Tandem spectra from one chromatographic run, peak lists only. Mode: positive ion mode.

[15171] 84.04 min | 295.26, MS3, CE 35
>50%	277.2963
<10%	138.9564, 259.2163

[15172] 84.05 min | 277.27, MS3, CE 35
>50%	175.0734, 207.0875, 259.2184
10-50%	106.9919, 121.0005, 137.0076, 145.0534, 149.1231, 157.2647, 167.0847, 189.1581, 221.2428, 231.1092, 235.1734, 241.3359
<10%	109.1333, 134.9835, 161.3097, 165.1841, 195.0564, 202.8841

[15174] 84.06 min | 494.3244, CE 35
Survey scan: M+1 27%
>50%	476.3839
10-50%	184.0767
<10%	338.2622, 475.4679

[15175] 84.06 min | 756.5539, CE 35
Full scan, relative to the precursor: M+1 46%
>50%	500.2356, 620.0105, 644.2617, 703.4608, 705.9352
10-50%	422.1476, 470.3288, 476.5333

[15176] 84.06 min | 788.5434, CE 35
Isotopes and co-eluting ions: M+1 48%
>50%	603.5201, 604.5041
<10%	690.6512

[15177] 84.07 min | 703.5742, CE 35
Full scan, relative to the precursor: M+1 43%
>50%	686.5158, 687.5335
<10%	315.1086, 339.2280, 521.3287, 525.5474, 543.4304, 549.5195, 563.6585, 564.4902, 582.7311, 627.1089, 628.2040, 667.3339, 669.6793, 672.7145, 674.7941

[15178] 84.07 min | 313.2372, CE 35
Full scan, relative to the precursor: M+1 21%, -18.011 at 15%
>50%	295.1854
<10%	277.1318

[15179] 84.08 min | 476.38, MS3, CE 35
>50%	417.2449
10-50%	181.0428
<10%	199.0785, 281.3812

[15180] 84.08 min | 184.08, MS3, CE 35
>50%	85.9472
10-50%	59.9618, 124.8646
<10%	160.6142

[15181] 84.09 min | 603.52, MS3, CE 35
>50%	265.3829, 339.6492
10-50%	195.0963, 263.4032, 267.3359, 301.3489, 303.5768, 319.2978, 341.5938, 547.3856, 562.1642, 572.5624
<10%	189.5187, 247.2999

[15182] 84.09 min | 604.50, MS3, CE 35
>50%	265.2987
10-50%	319.4934, 324.4475, 342.4213, 529.3986
<10%	171.0152, 179.2469, 221.0488, 239.4781, 249.2122, 259.3163, 268.1647, 321.4155, 374.3398, 474.7102, 530.0652, 530.9027

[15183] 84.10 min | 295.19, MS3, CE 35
>50%	277.2674
<10%	139.0869, 165.0044, 259.2747

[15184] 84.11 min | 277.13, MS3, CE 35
>50%	241.2982, 259.2811
10-50%	95.1366, 97.2265, 117.0052, 120.9767, 130.8393, 133.3698, 135.0636, 139.1328, 149.1958, 160.8625, 162.9848, 171.1714, 172.8587, 185.3169, 195.3869, 206.9936, 221.2136
<10%	93.1382, 175.2914, 189.2030, 235.2359

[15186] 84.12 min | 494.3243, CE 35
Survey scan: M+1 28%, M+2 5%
>50%	476.3775
10-50%	184.0704
<10%	338.3939, 475.1842

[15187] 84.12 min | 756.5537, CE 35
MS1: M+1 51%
>50%	478.4196, 500.4687, 614.3456, 671.4896, 721.0599, 738.3033
10-50%	476.8234, 496.4810, 638.3704, 666.0550, 694.5688, 697.5449, 722.2961, 723.3563, 737.4699

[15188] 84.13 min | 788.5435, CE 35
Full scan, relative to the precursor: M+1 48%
>50%	603.5129, 604.5183
<10%	690.5760

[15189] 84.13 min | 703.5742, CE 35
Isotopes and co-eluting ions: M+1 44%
>50%	686.4676, 687.5954
10-50%	320.1652, 396.4525, 522.6089, 563.6133, 630.3513, 645.4617, 659.3314, 669.5955
<10%	265.8741, 467.4667, 492.5933, 524.7031, 564.7327, 580.4512

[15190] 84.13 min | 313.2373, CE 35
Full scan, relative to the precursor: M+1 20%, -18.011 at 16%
>50%	295.1550
<10%	277.2854

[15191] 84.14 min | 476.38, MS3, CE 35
>50%	417.3455
10-50%	180.9911
<10%	166.0765, 249.2700, 281.3534, 423.7213

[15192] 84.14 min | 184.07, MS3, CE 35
>50%	85.9486
10-50%	124.9258
<10%	71.0129, 166.1452

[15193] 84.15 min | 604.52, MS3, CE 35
>50%	265.1467
10-50%	236.2436, 262.7374, 263.7275, 266.5668, 319.2662, 417.2437, 431.3431, 479.4716, 512.5643, 530.5834
<10%	176.3541, 206.3921, 220.3014, 245.2224, 265.8176, 268.0599, 320.4495, 333.2874, 335.4716, 527.0659, 529.8034

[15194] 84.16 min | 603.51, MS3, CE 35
>50%	263.0055
10-50%	247.1143, 265.2944, 341.3834

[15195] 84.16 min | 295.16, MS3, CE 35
>50%	277.1781
<10%	139.0301, 165.0999, 259.2166

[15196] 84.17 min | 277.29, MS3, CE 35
>50%	259.1198
10-50%	135.1070, 145.1683, 149.1201, 157.0135, 158.9324, 161.1950, 163.1654, 173.1633, 179.0906, 193.0908, 195.2149, 206.8185, 220.9567, 231.2183
<10%	108.8553, 139.0824, 176.9378, 190.7618, 213.0020, 235.4114, 241.4297

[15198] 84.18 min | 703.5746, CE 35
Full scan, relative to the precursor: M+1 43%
>50%	685.5480
<10%	364.3167, 405.4238, 540.4825, 577.6919, 578.6699, 587.4425, 613.5086, 625.9088

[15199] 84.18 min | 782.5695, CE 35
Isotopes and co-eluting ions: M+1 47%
>50%	261.9089, 605.6376
10-50%	397.2642, 446.4627, 500.6549, 521.8509, 522.8511, 526.6532, 597.4758, 603.1241, 615.2104, 725.3315, 728.3624, 737.8653, 747.1864, 750.7347, 764.1207

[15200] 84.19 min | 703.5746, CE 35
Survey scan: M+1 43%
>50%	686.6920, 687.5620
10-50%	521.8277, 564.6469
<10%	383.3909, 563.6907, 685.9837

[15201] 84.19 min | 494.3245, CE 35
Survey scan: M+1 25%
>50%	476.3738, 477.4552
10-50%	184.0401
<10%	185.0256

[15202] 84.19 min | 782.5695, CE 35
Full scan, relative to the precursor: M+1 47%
>50%	501.3801, 600.3102, 637.5335, 693.6171, 719.5795, 725.6558, 737.7792, 765.7227
10-50%	467.6773, 496.5335, 517.2070, 518.2289, 519.6190, 645.7250, 746.9543, 750.1849

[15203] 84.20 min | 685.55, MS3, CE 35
>50%	626.4461
10-50%	502.5713
<10%	236.4623, 264.2682, 441.3468

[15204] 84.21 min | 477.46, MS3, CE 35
>50%	180.9956, 182.0457, 417.7255, 418.4010
10-50%	179.7634, 282.4057
<10%	257.7980

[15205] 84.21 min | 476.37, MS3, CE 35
>50%	181.0534, 417.2522, 418.3232
<10%	180.0266, 181.8858, 219.3123, 220.2962, 234.5632, 281.6293

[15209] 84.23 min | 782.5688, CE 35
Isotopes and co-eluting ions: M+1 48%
>50%	422.9310, 522.3104, 723.4705
10-50%	306.1608, 401.1791, 526.5599, 605.3569

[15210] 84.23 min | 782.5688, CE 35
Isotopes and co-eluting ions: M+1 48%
>50%	262.0623, 739.5959, 765.8100
10-50%	213.1624, 263.0991, 427.4713, 502.7862, 519.2757, 521.4308, 522.2860, 544.2605, 625.6487, 648.3570, 665.5693, 725.4027, 754.4077
<10%	504.4465

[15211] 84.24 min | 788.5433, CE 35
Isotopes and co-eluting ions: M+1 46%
>50%	605.6413
10-50%	603.7985, 604.6302, 772.7055
<10%	417.1556, 449.4987, 691.3299, 692.4880, 719.0056

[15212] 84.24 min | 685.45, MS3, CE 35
>50%	626.7098
10-50%	276.1303, 516.4838

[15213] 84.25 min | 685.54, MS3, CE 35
>50%	502.5496, 626.2406
10-50%	264.3642, 626.8511
<10%	185.9413, 679.2916

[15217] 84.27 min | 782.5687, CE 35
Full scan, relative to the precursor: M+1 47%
>50%	504.4304, 516.4442
10-50%	313.3364, 422.2059, 478.7318, 500.2308, 502.4163, 535.7704, 576.5998, 639.2719, 684.6121, 707.7602, 721.6890, 723.7090, 729.3273, 740.9406
<10%	599.5734

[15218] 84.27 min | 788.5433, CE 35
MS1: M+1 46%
>50%	605.6376
10-50%	603.7120, 604.5684
<10%	351.4354, 476.4301, 772.5340

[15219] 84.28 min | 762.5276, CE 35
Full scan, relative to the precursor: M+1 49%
>50%	577.4846
<10%	206.9097, 593.1913, 607.5115, 634.9287, 638.8084, 647.1861, 728.5858, 744.7322

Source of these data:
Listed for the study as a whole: food metagenome, blank sample
Instrument: LTQ-FT (Thermo Fisher Scientific)
Sample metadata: organism: food metagenome; food: Bread
Dataset: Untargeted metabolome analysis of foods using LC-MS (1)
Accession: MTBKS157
